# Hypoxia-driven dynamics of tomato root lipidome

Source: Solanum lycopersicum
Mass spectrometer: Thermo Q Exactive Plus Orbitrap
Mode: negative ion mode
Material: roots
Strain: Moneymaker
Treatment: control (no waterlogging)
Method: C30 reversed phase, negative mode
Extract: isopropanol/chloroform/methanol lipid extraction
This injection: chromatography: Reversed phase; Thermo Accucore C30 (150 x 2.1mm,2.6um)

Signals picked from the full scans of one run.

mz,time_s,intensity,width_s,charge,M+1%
112.989,1528,1.7e5,7,-,-
213.910,1529,2.1e5,18,1,16
239.059,1529,1.2e5,7,-,-
290.866,1529,1.2e5,17,-,-
288.865,1529,8.5e4,18,-,-
274.896,1529,6.9e4,14,-,-
165.040,1529,5.6e4,7,-,-
113.022,1530,1.5e5,5,-,-
280.898,1530,1.4e5,10,-,-
313.079,1530,8.2e4,7,-,-
319.873,1530,6.2e4,8,-,-
112.980,1531,2.4e5,6,-,-
118.923,1532,2.5e5,17,-,-
114.933,1532,2.0e5,16,-,-
200.858,1532,1.9e5,15,-,-
148.918,1532,7.5e4,91,-,-
338.858,1532,6.3e4,16,-,-
100.945,1532,6.0e4,9,-,-
113.023,1533,2.5e5,6,-,-
112.945,1535,1.6e5,8,-,-
882.696,1536,1.4e5,4,1,48
158.990,1536,1.1e5,56,-,-
112.980,1537,2.2e5,12,-,-
113.023,1538,2.4e5,5,-,-
112.946,1540,1.4e5,7,-,-
113.023,1540,2.2e5,2,-,-
693.619,1541,2.6e5,6,1,46
146.922,1541,1.4e5,21,-,-
128.034,1541,8.4e4,469,-,-
149.936,1542,4.1e5,105,1,3
113.022,1543,1.8e5,5,-,-
723.479,1543,5.7e4,6,2,76
887.698,1544,2.0e5,5,1,71
112.945,1544,1.9e5,6,-,-
113.023,1546,2.3e5,15,-,-
112.980,1546,2.2e5,15,-,-
334.855,1546,1.2e5,11,-,-
259.901,1547,8.3e4,9,-,-
335.856,1547,7.8e4,9,-,-
258.901,1548,3.7e5,9,-,-
200.858,1548,1.7e5,9,-,-
336.856,1548,1.6e5,9,1,12
145.922,1549,4.1e5,20,-,-
239.059,1551,2.0e5,6,-,-
313.079,1551,1.5e5,6,-,-
165.040,1551,1.1e5,6,-,-
223.028,1551,5.8e4,6,-,-
359.084,1551,5.8e4,6,-,-
216.879,1552,3.7e5,12,-,-
187.888,1552,1.2e5,13,-,-
192.890,1552,7.5e4,12,-,-
180.972,1554,4.1e5,10,-,-
145.049,1554,2.5e5,754,-,-
221.878,1554,2.4e5,14,-,-
261.914,1554,2.2e5,28,-,-
190.888,1554,1.9e5,12,-,-
163.839,1554,1.6e5,7,-,-
165.836,1554,1.3e5,9,-,-
146.922,1554,1.3e5,19,-,-
184.889,1554,1.2e5,12,1,23
293.049,1554,1.2e5,9,-,-
159.893,1554,1.2e5,11,-,-
260.916,1554,1.1e5,41,-,-
190.859,1554,1.0e5,11,-,-
236.083,1554,8.9e4,183,1,13
342.855,1554,8.6e4,13,-,-
341.857,1554,8.4e4,13,-,-
264.934,1554,7.0e4,9,-,-
183.897,1554,6.6e4,14,-,-
173.868,1554,6.4e4,7,-,-
129.974,1554,5.9e4,10,-,-
144.027,1554,5.8e4,10,-,-
158.892,1554,5.7e4,13,-,-
243.853,1554,5.5e4,13,-,-
146.965,1555,1.2e5,13,-,-
241.856,1555,7.7e4,13,-,-
251.885,1555,5.5e4,14,-,-
294.950,1556,3.8e5,11,1,12
280.898,1556,3.1e5,10,1,15
170.832,1556,8.1e4,14,-,-
243.953,1556,7.0e4,11,-,-
192.856,1556,6.3e4,11,-,-
154.973,1558,1.1e5,11,-,-
234.924,1558,6.8e4,8,-,-
195.024,1558,6.5e4,11,-,-
913.714,1560,2.2e5,6,1,62
113.022,1560,1.6e5,15,-,-
319.873,1560,6.6e4,14,-,-
112.980,1561,2.4e5,24,-,-
901.714,1561,7.4e4,5,1,61
112.946,1564,2.1e5,7,-,-
112.980,1566,2.2e5,12,-,-
313.079,1566,1.3e5,6,-,-
165.040,1566,8.9e4,6,-,-
145.922,1567,3.5e5,20,-,-
212.849,1567,2.6e5,25,-,-
210.848,1567,1.9e5,24,-,-
209.849,1567,1.8e5,25,-,-
206.850,1567,1.8e5,26,-,-
239.059,1567,1.7e5,6,-,-
208.848,1567,1.4e5,27,-,-
214.851,1567,1.3e5,24,-,-
214.846,1567,9.1e4,25,-,-
359.084,1567,5.5e4,6,-,-
196.878,1568,9.7e4,9,-,-
211.850,1568,9.1e4,26,-,-
146.965,1570,7.1e4,11,-,-
180.859,1570,5.6e4,24,-,-
113.022,1572,1.1e5,17,-,-
333.856,1573,9.8e4,35,-,-
112.980,1574,2.2e5,7,-,-
927.730,1574,2.2e5,9,1,67
695.635,1574,1.2e5,6,1,41
112.945,1578,2.0e5,4,-,-
915.730,1579,2.9e5,5,1,55
150.888,1579,5.9e4,26,-,-
239.059,1580,1.7e5,5,-,-
135.894,1580,9.9e4,27,-,-
165.040,1580,7.5e4,5,-,-
113.925,1581,1.9e5,75,-,-
313.079,1581,1.3e5,5,-,-
145.922,1582,3.1e5,5,-,-
332.855,1582,6.0e4,27,-,-
113.023,1584,2.6e5,25,-,-
330.857,1584,9.3e4,27,-,-
112.980,1585,2.0e5,22,-,-
317.006,1585,9.6e4,16,-,-
214.909,1585,5.6e4,54,-,-
294.950,1586,3.6e5,12,-,-
280.898,1586,3.1e5,12,-,-
195.024,1587,1.2e5,11,-,-
243.853,1587,7.0e4,13,-,-
927.730,1589,1.9e5,6,1,55
154.973,1589,1.5e5,11,-,-
146.922,1589,1.4e5,33,-,-
341.857,1589,5.8e4,16,-,-
172.829,1589,5.6e4,11,-,-
799.698,1591,1.1e5,6,1,71
163.839,1592,1.8e5,10,-,-
146.965,1592,1.4e5,11,-,-
272.019,1592,7.7e4,12,-,-
183.897,1592,6.8e4,10,-,-
219.878,1593,4.3e5,12,-,-
239.059,1593,4.1e5,5,-,-
313.079,1593,3.1e5,5,-,-
224.880,1593,2.7e5,11,-,-
218.877,1593,2.6e5,12,-,-
190.888,1593,2.2e5,12,-,-
165.836,1593,2.2e5,10,-,-
165.040,1593,1.8e5,5,-,-
162.892,1593,1.5e5,12,-,-
113.024,1593,1.5e5,9,-,-
188.887,1593,1.5e5,11,-,-
170.832,1593,1.3e5,11,-,-
293.049,1593,1.2e5,11,-,-
112.946,1593,1.2e5,10,-,-
241.856,1593,1.2e5,12,-,-
223.028,1593,1.2e5,5,-,-
160.892,1593,1.1e5,17,-,-
359.084,1593,1.0e5,5,-,-
264.934,1593,1.0e5,11,-,-
190.859,1593,1.0e5,11,-,-
285.065,1593,9.9e4,5,-,-
156.894,1593,9.3e4,12,-,-
186.887,1593,9.2e4,11,-,-
196.878,1593,9.1e4,13,-,-
189.888,1593,8.4e4,11,-,-
192.856,1593,8.4e4,11,-,-
129.974,1593,7.9e4,10,-,-
168.835,1593,7.5e4,11,-,-
194.877,1593,7.5e4,7,-,-
144.027,1593,6.5e4,11,-,-
161.893,1593,6.3e4,12,-,-
173.868,1593,6.2e4,12,-,-
164.894,1593,6.1e4,12,-,-
158.892,1593,5.7e4,10,-,-
240.059,1593,5.5e4,5,-,-
146.922,1598,1.1e5,9,-,-
104.640,1598,6.3e4,4,-,-
683.635,1599,2.9e5,6,1,54
433.369,1599,1.2e5,11,-,-
134.894,1599,3.1e5,6,-,-
915.730,1601,3.4e5,6,1,64
112.980,1602,2.0e5,19,-,-
112.945,1602,2.0e5,12,-,-
113.024,1602,1.0e5,5,-,-
334.855,1603,9.8e4,26,-,-
259.901,1604,6.4e4,28,-,-
332.855,1604,5.5e4,6,-,-
239.059,1605,1.9e5,6,-,-
313.079,1605,1.4e5,6,-,-
165.040,1605,1.0e5,6,-,-
100.945,1605,6.4e4,23,-,-
194.877,1605,6.4e4,8,-,-
112.997,1605,5.8e4,8,-,-
929.745,1606,1.3e5,8,1,54
223.028,1606,6.2e4,6,-,-
146.922,1607,1.2e5,25,-,-
163.839,1607,1.1e5,6,-,-
184.889,1607,9.8e4,10,1,15
165.836,1607,9.8e4,7,-,-
234.924,1607,7.4e4,8,-,-
293.049,1607,7.0e4,7,-,-
144.027,1607,6.5e4,6,-,-
193.879,1607,5.9e4,8,-,-
280.898,1608,2.9e5,7,1,11
146.965,1608,1.6e5,6,-,-
154.973,1608,1.2e5,7,-,-
195.024,1608,1.1e5,7,-,-
170.832,1608,1.0e5,9,-,-
168.835,1608,6.1e4,8,-,-
384.935,1608,6.0e4,6,-,-
129.974,1608,6.0e4,7,-,-
113.023,1610,2.4e5,20,-,-
112.980,1613,1.9e5,22,-,-
239.059,1615,1.9e5,4,-,-
929.745,1615,1.6e5,6,1,56
313.079,1615,1.2e5,4,-,-
165.040,1615,8.3e4,4,-,-
112.980,1619,2.0e5,20,-,-
113.023,1620,2.1e5,15,-,-
239.059,1624,2.6e5,7,-,-
929.745,1624,2.0e5,6,1,70
313.079,1624,1.8e5,7,-,-
190.888,1624,1.7e5,8,-,-
170.832,1624,1.4e5,6,-,-
163.839,1624,1.3e5,6,-,-
165.836,1624,1.1e5,6,-,-
165.040,1624,1.1e5,7,-,-
196.878,1624,1.0e5,8,-,-
264.934,1624,1.0e5,6,-,-
293.049,1624,9.7e4,7,-,-
189.888,1624,9.3e4,6,-,-
193.879,1624,8.9e4,6,-,-
168.835,1624,8.8e4,8,-,-
194.877,1624,8.0e4,6,-,-
192.890,1624,7.7e4,8,-,-
359.084,1624,7.6e4,7,-,-
172.829,1624,6.8e4,8,-,-
190.879,1624,6.8e4,6,-,-
285.065,1624,6.7e4,6,-,-
157.011,1624,5.7e4,13,-,-
223.028,1626,5.6e4,7,-,-
112.980,1632,2.3e5,21,-,-
317.006,1632,1.0e5,13,-,-
313.079,1633,1.7e5,8,-,-
239.059,1635,1.9e5,8,-,-
165.040,1635,8.7e4,6,-,-
359.084,1635,6.2e4,6,-,-
280.898,1636,3.7e5,14,1,12
154.973,1636,2.4e5,14,-,-
146.965,1636,1.9e5,9,-,-
195.024,1636,1.6e5,14,-,-
944.764,1636,1.3e5,6,-,-
146.922,1636,1.0e5,13,-,-
129.974,1636,8.5e4,8,-,-
144.027,1636,8.2e4,9,-,-
264.934,1636,7.9e4,8,-,-
329.901,1636,6.3e4,15,-,-
241.856,1638,1.6e5,14,-,-
384.935,1638,1.3e5,13,-,-
243.953,1638,9.7e4,18,-,-
129.018,1638,8.3e4,1026,-,-
348.886,1638,7.2e4,14,-,-
295.950,1638,6.2e4,15,-,-
711.666,1640,2.3e5,8,1,48
146.922,1643,8.6e4,4,-,-
943.761,1645,3.6e5,6,1,73
113.023,1647,2.2e5,16,-,-
113.024,1648,5.7e4,11,-,-
957.776,1649,4.0e5,6,1,63
149.936,1650,2.1e5,10,-,-
112.945,1657,2.2e5,6,-,-
113.023,1661,2.4e5,20,-,-
116.919,1662,3.3e5,12,-,-
149.936,1662,2.0e5,74,-,-
983.792,1662,2.0e5,7,1,62
165.836,1662,1.1e5,7,-,-
264.934,1662,1.1e5,8,-,-
190.879,1662,6.7e4,6,-,-
248.974,1662,6.3e4,19,-,-
161.893,1662,6.0e4,98,-,-
250.965,1664,9.4e4,19,-,-
112.997,1664,5.6e4,18,-,-
397.889,1671,1.3e5,133,-,-
146.922,1671,8.0e4,34,-,-
145.922,1673,3.5e5,71,1,10
739.698,1673,3.0e5,6,1,57
116.919,1674,4.5e5,44,-,-
117.935,1674,4.1e5,163,-,-
112.980,1674,2.2e5,52,-,-
138.018,1674,1.9e5,879,-,-
285.032,1674,1.1e5,137,-,-
113.024,1678,1.7e5,11,-,-
997.808,1679,1.4e5,6,1,77
112.946,1681,1.9e5,19,-,-
985.808,1684,1.1e5,11,1,73
753.713,1687,3.0e5,8,1,48
113.023,1689,2.4e5,9,-,-
112.980,1690,2.1e5,37,-,-
172.829,1692,1.0e5,55,-,-
145.086,1692,7.2e4,659,-,-
302.954,1692,6.6e4,82,-,-
219.878,1693,4.2e5,66,1,5
220.877,1693,4.2e5,70,-,-
145.922,1693,3.7e5,14,-,-
216.879,1693,3.6e5,87,-,-
224.880,1693,2.8e5,52,-,-
218.877,1693,2.2e5,70,-,-
162.892,1693,1.5e5,69,-,-
293.049,1693,1.5e5,14,-,-
264.934,1693,1.4e5,17,-,-
187.888,1693,1.1e5,75,-,-
184.889,1693,1.1e5,88,-,-
129.974,1693,1.0e5,12,-,-
189.888,1693,7.5e4,68,-,-
316.947,1693,6.9e4,14,-,-
186.887,1693,6.5e4,66,-,-
224.999,1693,5.7e4,50,-,-
213.910,1695,3.1e5,159,1,13
188.887,1695,1.1e5,62,-,-
164.894,1695,6.1e4,58,-,-
296.893,1695,5.8e4,89,-,-
251.885,1695,5.7e4,91,-,-
214.909,1696,8.8e4,148,-,-
270.870,1696,5.5e4,19,-,-
113.023,1698,2.4e5,30,-,-
317.006,1698,2.0e5,141,-,-
227.981,1699,2.6e5,654,-,-
999.823,1699,5.4e4,6,-,-
767.729,1701,8.0e4,9,1,63
210.969,1707,5.8e4,27,-,-
112.980,1717,2.1e5,44,-,-
116.919,1718,3.3e5,9,-,-
234.924,1720,2.2e5,108,-,-
170.832,1720,2.1e5,95,-,-
168.835,1720,1.4e5,92,-,-
167.833,1720,8.5e4,18,-,-
236.921,1720,8.0e4,80,-,-
103.975,1720,6.9e4,52,-,-
281.898,1720,6.7e4,71,-,-
174.828,1720,5.8e4,19,-,-
154.973,1722,3.5e5,93,-,-
210.916,1722,1.7e5,141,-,-
112.945,1723,2.1e5,16,-,-
112.980,1725,2.3e5,19,-,-
248.849,1725,1.4e5,132,-,-
246.852,1725,1.2e5,120,-,-
250.847,1725,9.0e4,112,-,-
127.039,1725,7.7e4,436,-,-
346.892,1725,5.5e4,60,-,-
116.919,1726,3.4e5,27,-,-
195.024,1726,2.3e5,108,-,-
113.022,1726,1.8e5,8,-,-
243.953,1726,1.6e5,60,-,-
268.876,1726,1.3e5,108,-,-
295.950,1726,1.0e5,53,-,-
194.877,1726,6.0e4,93,-,-
193.879,1726,5.8e4,96,-,-
146.965,1728,3.0e5,60,-,-
165.836,1728,2.3e5,21,-,-
170.943,1728,1.5e5,19,-,-
144.027,1728,1.4e5,53,-,-
795.760,1728,1.3e5,6,-,-
175.980,1728,9.1e4,57,-,-
241.856,1729,3.8e5,101,-,-
163.839,1729,2.5e5,21,-,-
243.853,1729,2.5e5,96,-,-
190.859,1729,1.8e5,110,-,-
192.856,1729,1.3e5,38,-,-
198.966,1729,5.9e4,60,-,-
228.905,1733,3.9e5,186,-,-
319.873,1734,3.2e5,133,-,-
113.022,1734,1.5e5,6,-,-
520.910,1734,8.1e4,41,-,-
113.023,1739,2.2e5,5,-,-
348.886,1739,1.6e5,84,-,-
455.848,1739,1.0e5,85,-,-
396.891,1745,7.1e4,91,-,-
112.980,1746,2.1e5,30,-,-
158.990,1746,9.1e4,37,-,-
113.023,1749,2.3e5,11,-,-
321.870,1750,1.2e5,110,-,-
171.065,1753,7.7e4,1256,-,-
116.919,1755,2.7e5,6,-,-
112.945,1755,2.0e5,29,-,-
212.845,1756,6.7e4,22,-,-
113.023,1758,2.5e5,17,-,-
119.106,1758,1.0e5,676,-,-
112.981,1760,2.3e5,33,-,-
112.980,1767,2.0e5,20,-,-
332.855,1768,5.8e4,198,-,-
851.822,1771,5.5e4,9,-,-
112.980,1776,1.8e5,19,-,-
336.856,1780,1.5e5,325,-,-
330.857,1782,8.8e4,326,-,-
335.856,1782,7.5e4,88,-,-
112.980,1783,2.0e5,18,-,-
112.946,1787,1.7e5,25,-,-
338.858,1789,6.4e4,98,-,-
